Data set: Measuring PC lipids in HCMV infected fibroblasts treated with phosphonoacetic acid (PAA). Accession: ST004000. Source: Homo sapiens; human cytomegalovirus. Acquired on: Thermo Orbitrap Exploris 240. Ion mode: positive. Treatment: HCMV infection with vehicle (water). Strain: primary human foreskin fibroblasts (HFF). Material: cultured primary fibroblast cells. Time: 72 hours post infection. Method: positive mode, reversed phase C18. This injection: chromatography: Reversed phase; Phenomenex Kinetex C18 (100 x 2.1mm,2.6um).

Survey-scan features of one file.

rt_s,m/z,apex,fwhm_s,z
703,656.634,3.1e5,5,1
703,1218.102,2.0e5,4,-
703,1009.819,1.8e5,4,-
703,699.684,1.7e5,4,-
703,877.726,1.6e5,10,-
703,635.516,1.5e5,4,-
703,670.650,1.4e5,4,-
703,720.665,1.3e5,9,-
703,425.446,1.2e5,39,-
703,520.436,9.5e4,11,-
703,582.862,9.0e4,22,-
703,300.072,8.0e4,28,-
703,850.609,6.8e4,8,-
704,784.696,8.0e5,5,1
704,741.629,3.9e5,5,1
704,735.547,3.4e5,5,-
704,734.681,1.0e5,8,-
704,838.837,8.4e4,39,-
705,312.326,1.1e5,79,-
705,562.447,1.0e5,39,-
705,517.446,8.9e4,11,-
705,695.722,8.8e4,22,-
706,884.770,9.9e4,5,-
707,1218.989,8.4e4,6,-
708,827.710,8.0e5,8,1
708,843.684,3.3e5,7,1
708,896.770,3.1e5,7,-
708,860.770,2.9e5,8,1
708,702.863,1.5e5,43,-
708,274.274,1.1e5,31,-
708,945.867,9.8e4,7,-
709,1263.172,7.2e5,5,1
709,710.681,6.9e5,5,1
709,696.665,6.8e5,6,-
709,1268.127,6.8e5,5,1
709,697.669,4.9e5,5,1
709,507.387,2.7e5,11,-
709,662.535,2.5e5,5,-
709,1573.427,2.2e5,4,1
709,386.378,1.8e5,7,-
709,980.864,1.3e5,16,-
710,661.532,3.5e5,7,-
710,1035.835,3.2e5,5,1
710,283.263,1.4e5,39,-
710,515.891,1.2e5,24,-
710,610.624,1.1e5,26,-
710,324.247,1.0e5,6,-
710,201.204,9.8e4,5,-
711,774.712,8.3e5,6,1
711,746.681,6.4e5,5,1
711,760.696,5.2e5,7,1
711,695.574,4.9e5,7,1
711,711.548,1.9e5,5,-
712,566.888,2.1e5,39,-
712,577.421,1.2e5,27,-
712,546.451,1.0e5,21,-
712,922.786,5.7e5,7,1
712,873.773,4.2e5,17,-
712,906.259,1.2e5,37,-
712,210.185,7.8e4,12,-
712,498.243,6.8e4,14,-
713,869.700,3.4e5,10,1
713,914.817,2.5e5,8,1
713,964.832,2.0e5,5,-
713,1007.883,1.9e5,4,-
713,992.864,1.6e5,5,-
713,929.836,1.4e5,19,-
713,258.180,1.3e5,22,-
713,423.326,1.3e5,35,-
713,624.847,1.2e5,15,-
714,810.755,4.2e5,6,1
714,786.712,3.9e5,5,-
714,852.802,2.0e5,9,1
714,978.849,1.8e5,4,-
714,1006.880,1.8e5,6,-
714,886.786,1.1e5,14,-
714,744.649,7.5e4,4,-
715,758.681,8.4e5,6,1
715,734.681,7.6e5,6,1
715,800.728,7.0e5,6,1
715,776.728,6.1e5,5,1
715,697.589,5.8e5,5,1
715,772.697,5.0e5,5,1
715,762.712,4.6e5,5,-
715,721.589,3.5e5,5,1
715,748.696,3.5e5,6,-
715,749.700,2.7e5,6,-
715,778.589,1.2e5,21,-
715,493.423,1.1e5,6,-
715,562.401,9.9e4,36,-
715,724.534,9.7e4,15,-
715,691.404,7.2e4,12,-
716,919.715,1.1e5,9,-
716,726.502,1.0e5,5,-
717,687.547,5.0e5,6,1
717,903.741,2.0e5,6,1
717,1315.203,1.7e5,5,-
717,678.618,1.3e5,7,-
718,930.848,8.0e5,10,1
718,430.914,5.4e5,446,-
